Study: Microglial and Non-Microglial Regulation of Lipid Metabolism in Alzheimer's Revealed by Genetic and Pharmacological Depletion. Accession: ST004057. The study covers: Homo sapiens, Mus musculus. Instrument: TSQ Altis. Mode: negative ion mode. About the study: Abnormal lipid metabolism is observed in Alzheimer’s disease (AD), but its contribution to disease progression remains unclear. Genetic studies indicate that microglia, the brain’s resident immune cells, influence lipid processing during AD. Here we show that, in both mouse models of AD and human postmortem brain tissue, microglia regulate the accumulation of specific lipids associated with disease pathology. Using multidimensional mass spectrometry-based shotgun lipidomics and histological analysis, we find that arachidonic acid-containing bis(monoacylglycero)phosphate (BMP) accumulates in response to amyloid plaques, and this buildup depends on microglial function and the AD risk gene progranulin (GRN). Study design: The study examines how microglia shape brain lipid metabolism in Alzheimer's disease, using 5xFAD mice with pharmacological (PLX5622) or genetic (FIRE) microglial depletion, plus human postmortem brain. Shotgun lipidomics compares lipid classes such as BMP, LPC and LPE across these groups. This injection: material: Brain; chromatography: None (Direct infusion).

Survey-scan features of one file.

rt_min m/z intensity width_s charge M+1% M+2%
0.07 933.6 7.0e4 4 - - -
0.07 936.6 6.1e4 5 - - -
0.07 984.4 5.4e4 4 1 72 -
0.07 953.5 4.5e4 5 - - -
0.07 943.3 4.4e4 5 - - -
0.07 967.3 4.4e4 6 - - -
0.07 776.8 3.7e4 6 - - -
0.07 988.4 2.6e4 7 - - -
0.07 997.1 1.8e4 6 - - -
0.08 661.2 7.3e4 3 - - -
0.08 622.7 6.5e4 3 - - -
0.08 625.3 6.4e4 4 - - -
0.08 624.7 6.1e4 3 - - -
0.08 623.5 4.5e4 5 - - -
0.08 809.2 3.7e4 6 - - -
0.08 624.2 3.6e4 5 - - -
0.08 635.2 3.4e4 5 - - -
0.08 703.0 3.3e4 9 - - -
0.08 614.6 2.6e4 3 - - -
0.08 853.5 2.4e4 6 - - -
0.08 647.1 2.4e4 5 - - -
0.08 974.1 1.3e4 2 - - -
0.08 977.2 1.1e4 5 - - -
0.09 643.5 3.1e4 6 - - -
0.09 950.1 2.5e4 2 - - -
0.09 745.1 2.4e4 7 - - -
0.09 631.9 2.3e4 7 - - -
0.09 954.9 2.1e4 7 - - -
0.09 971.0 2.1e4 6 - - -
0.09 676.8 1.9e4 6 - - -
0.09 689.8 1.7e4 4 - - -
0.11 786.9 3.7e4 4 - - -
0.11 652.0 2.4e4 6 - - -
0.11 932.9 2.1e4 6 - - -
0.12 677.8 3.0e4 4 - - -
0.12 675.1 2.6e4 6 - - -
0.12 927.2 2.0e4 5 - - -
0.13 942.8 2.6e4 7 - - -
0.13 610.0 2.4e4 5 - - -
0.13 969.0 2.3e4 5 - - -
0.13 993.6 1.9e4 10 - - -
0.13 605.7 1.6e4 4 - - -
0.15 746.7 5.6e4 7 - - -
0.15 635.7 3.6e4 8 - - -
0.19 749.7 1.4e5 6 - - -
0.19 870.8 6.9e4 5 - - -
0.19 649.0 6.5e4 6 - - -
0.19 868.0 6.0e4 5 - - -
0.19 645.7 6.0e4 4 - - -
0.19 707.0 5.7e4 10 - - -
0.19 802.1 5.5e4 10 - - -
0.19 906.2 4.8e4 5 - - -
0.19 963.4 4.6e4 10 - - -
0.19 901.1 4.6e4 4 - - -
0.19 618.3 3.9e4 4 - - -
0.19 759.1 3.6e4 7 - - -
0.19 941.0 3.4e4 19 - - -
0.19 911.6 2.9e4 14 - - -
0.19 637.9 2.8e4 3 - - -
0.20 746.5 5.7e5 23 - - -
0.20 835.5 4.5e5 35 - - -
0.20 726.5 3.6e5 31 - - -
0.20 776.5 3.1e5 21 1 45 -
0.20 700.5 2.2e5 40 - - -
0.20 765.5 1.6e5 22 - - -
0.20 816.5 1.3e5 42 - - -
0.20 745.5 1.3e5 22 - - -
0.20 830.5 1.2e5 12 - - -
0.20 693.6 1.0e5 6 - - -
0.20 721.4 9.8e4 30 - - -
0.20 861.9 8.9e4 10 - - -
0.20 752.8 8.8e4 5 - - -
0.20 882.5 8.7e4 14 - - -
0.20 761.1 8.2e4 3 - - -
0.20 699.4 8.2e4 14 - - -
0.20 800.5 7.2e4 13 - - -
0.20 813.0 7.0e4 5 - - -
0.20 705.8 6.9e4 6 - - -
0.20 605.1 6.3e4 24 - - -
0.20 803.4 6.2e4 4 - - -
0.20 734.4 6.1e4 23 - - -
0.20 682.3 6.1e4 24 - - -
0.20 644.0 5.8e4 10 - - -
0.20 736.8 5.7e4 5 - - -
0.20 654.8 5.7e4 4 - - -
0.20 629.4 5.6e4 7 - - -
0.20 696.9 5.5e4 3 - - -
0.20 666.7 5.2e4 6 - - -
0.20 666.2 5.2e4 13 - - -
0.20 964.7 4.7e4 8 - - -
0.20 895.5 4.7e4 2 1 53 -
0.20 880.0 4.4e4 14 - - -
0.20 937.4 4.0e4 18 - - -
0.20 979.3 3.8e4 2 - - -
0.20 951.3 3.7e4 14 - - -
0.20 989.0 3.5e4 10 - - -
0.20 994.1 3.5e4 8 - - -
0.20 987.5 3.2e4 7 - - -
0.21 686.4 2.2e6 27 - - -
0.21 885.5 1.9e5 33 1 85 -
0.21 773.5 1.6e5 14 - - -
0.21 739.5 1.1e5 21 1 72 -
0.21 823.5 1.0e5 29 - - -
0.21 865.5 7.3e4 17 - - -
0.21 663.4 6.8e4 6 - - -
0.21 613.2 6.7e4 41 - - -
0.21 621.1 6.3e4 5 - - -
0.21 849.7 6.2e4 7 - - -
0.21 909.8 5.5e4 8 - - -
0.21 673.9 5.4e4 6 - - -
0.21 640.2 5.4e4 16 - - -
0.21 652.3 5.4e4 11 - - -
0.21 646.6 5.3e4 18 - - -
0.21 828.8 5.2e4 8 - - -
0.21 664.4 5.1e4 13 - - -
0.21 873.9 5.0e4 6 - - -
0.21 651.6 4.7e4 5 - - -
0.21 955.5 4.2e4 14 - - -
0.21 969.7 4.1e4 4 - - -
0.21 670.7 3.9e4 12 - - -
0.21 979.9 3.5e4 6 - - -
0.21 984.7 3.4e4 5 1 85 -
0.21 944.2 3.3e4 8 - - -
0.21 993.4 2.7e4 10 - - -
0.21 991.1 2.5e4 6 - - -
0.23 833.5 1.9e5 14 - - -
0.23 842.5 1.3e5 29 1 68 -
0.23 811.5 1.1e5 22 - - -
0.23 821.2 1.1e5 5 - - -
0.23 725.3 9.8e4 13 - - -
0.23 694.4 9.0e4 21 1 69 -
0.23 856.5 7.0e4 22 - - -
0.23 698.4 6.9e4 17 - - -
0.23 642.2 6.7e4 13 - - -
0.23 691.2 6.7e4 8 - - -
0.23 622.2 6.5e4 5 - - -
0.23 879.4 6.1e4 26 - - -
0.23 893.2 6.1e4 8 - - -
0.23 705.4 6.0e4 11 - - -
0.23 609.0 5.9e4 14 - - -
0.23 828.2 5.9e4 12 - - -
0.23 706.4 5.8e4 18 - - -
0.23 620.3 5.5e4 4 - - -
0.23 656.5 5.3e4 10 - - -
0.23 925.5 4.8e4 18 - - -
0.23 901.6 4.7e4 21 - - -
0.23 648.3 4.5e4 6 - - -
0.23 977.6 4.4e4 6 - - -
0.23 942.5 4.1e4 8 - - -
0.23 972.6 3.9e4 6 1 93 -
0.23 928.0 3.8e4 19 - - -
0.23 933.6 3.7e4 9 - - -
0.23 827.1 3.5e4 10 - - -
0.23 953.6 3.4e4 10 - - -
0.23 938.0 3.2e4 11 - - -
0.23 959.7 2.3e4 7 - - -
0.24 790.5 1.9e6 19 - - -
0.24 793.5 1.8e5 18 - - -
0.24 844.6 1.3e5 7 - - -
0.24 798.5 1.1e5 16 - - -
0.24 771.4 8.6e4 9 - - -
0.24 814.5 8.6e4 22 - - -
0.24 831.5 7.4e4 11 - - -
0.24 630.3 7.3e4 6 - - -
0.24 662.5 7.1e4 6 - - -
0.24 801.4 7.0e4 6 - - -
0.24 719.8 7.0e4 9 - - -
0.24 868.5 6.7e4 15 - - -
0.24 852.5 6.6e4 6 1 83 -
0.24 627.8 6.4e4 8 - - -
0.24 872.5 6.3e4 27 - - -
0.24 665.6 5.8e4 9 - - -
0.24 947.7 5.8e4 14 - - -
0.24 938.5 5.8e4 6 - - -
0.24 827.6 5.7e4 14 - - -
0.24 918.5 5.6e4 17 - - -
0.24 609.9 5.6e4 10 - - -
0.24 934.4 5.2e4 8 - - -
0.24 611.6 5.2e4 12 - - -
0.24 853.0 4.9e4 8 - - -
0.24 670.0 4.2e4 5 - - -
0.24 896.4 4.1e4 13 - - -
0.24 975.6 4.0e4 7 - - -
0.24 999.5 3.1e4 7 - - -
0.25 774.5 9.9e5 21 - - -
0.25 794.5 4.7e5 27 - - -
0.25 747.5 3.2e5 22 - - -
0.25 772.5 3.2e5 24 - - -
0.25 728.5 3.1e5 25 1 55 -
0.25 764.5 2.8e5 22 - - -
0.25 727.5 2.0e5 22 - - -
0.25 742.5 1.8e5 24 - - -
0.25 738.5 1.6e5 21 - - -
0.25 752.5 1.5e5 23 - - -
0.25 753.5 1.4e5 13 - - -
0.25 718.5 1.2e5 30 - - -
0.25 784.4 1.0e5 27 1 72 -
0.25 757.5 7.9e4 30 - - -
0.25 802.5 7.8e4 17 - - -
0.25 697.8 6.9e4 8 - - -
